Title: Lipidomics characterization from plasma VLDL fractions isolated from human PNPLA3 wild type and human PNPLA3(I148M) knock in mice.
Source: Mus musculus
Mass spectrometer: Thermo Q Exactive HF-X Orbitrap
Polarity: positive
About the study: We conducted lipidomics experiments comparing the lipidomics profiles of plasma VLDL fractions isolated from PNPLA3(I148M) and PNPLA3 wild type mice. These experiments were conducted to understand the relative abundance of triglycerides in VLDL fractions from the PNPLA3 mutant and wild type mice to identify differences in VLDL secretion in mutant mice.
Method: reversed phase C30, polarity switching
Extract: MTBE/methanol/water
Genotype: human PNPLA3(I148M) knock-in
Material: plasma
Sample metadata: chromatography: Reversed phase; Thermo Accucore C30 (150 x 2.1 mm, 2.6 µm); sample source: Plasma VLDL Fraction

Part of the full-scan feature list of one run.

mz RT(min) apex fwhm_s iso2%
247.1914 25.61 9.7e4 8 -
225.1077 25.62 1.2e5 21 -
324.2137 25.62 1.0e5 10 -
252.1568 25.62 9.1e4 10 -
285.2031 25.64 2.5e5 24 -
248.1616 25.64 1.9e5 16 -
274.1654 25.64 1.8e5 18 -
214.1663 25.64 1.6e5 21 -
259.1764 25.64 1.5e5 17 -
385.2308 25.64 1.4e5 15 -
231.1568 25.64 1.2e5 13 -
328.2088 25.64 1.0e5 14 -
305.1943 25.64 9.7e4 22 -
232.1399 25.64 9.1e4 13 -
242.1612 25.65 3.5e5 42 -
294.1670 25.65 3.0e5 23 -
302.1932 25.65 2.7e5 21 -
227.1971 25.65 1.8e5 19 -
261.1667 25.65 1.5e5 10 -
262.1212 25.65 1.1e5 13 -
369.2358 25.65 1.1e5 16 -
353.1237 25.67 1.2e5 21 -
204.0553 25.67 1.2e5 20 -
308.1264 25.67 1.0e5 11 -
373.2311 25.67 1.0e5 12 -
246.0519 25.67 9.7e4 23 -
419.1159 25.67 9.5e4 23 -
237.1459 25.67 9.4e4 17 -
323.9314 25.68 1.5e5 34 -
296.1092 25.70 2.0e5 16 -
316.0016 25.72 2.7e5 23 -
220.0695 25.72 2.5e5 20 -
250.1037 25.72 1.9e5 17 -
239.1609 25.72 1.4e5 35 -
376.1638 25.72 1.2e5 15 -
225.0550 25.72 1.0e5 26 -
221.1509 25.72 9.7e4 21 -
239.0801 25.72 9.2e4 19 -
399.2442 25.73 1.9e5 13 -
214.0499 25.73 1.1e5 32 -
220.9346 25.73 1.0e5 42 -
247.0497 25.75 2.4e5 29 -
337.2093 25.76 1.3e5 12 -
242.0453 25.76 1.0e5 46 -
294.1109 25.78 3.7e5 19 -
351.1283 25.78 3.3e5 25 -
212.1138 25.78 1.3e5 21 -
209.0427 25.78 1.1e5 34 -
296.9705 25.81 2.4e5 27 -
226.0498 25.82 1.0e5 36 -
225.0655 26.02 2.6e5 46 -
291.0573 26.02 9.1e4 49 -
224.0679 26.17 1.3e5 50 -
223.0149 26.19 1.1e5 23 -
417.1755 26.34 2.1e5 50 -
371.1698 26.37 1.3e5 51 -
223.9884 28.30 1.2e5 4 -
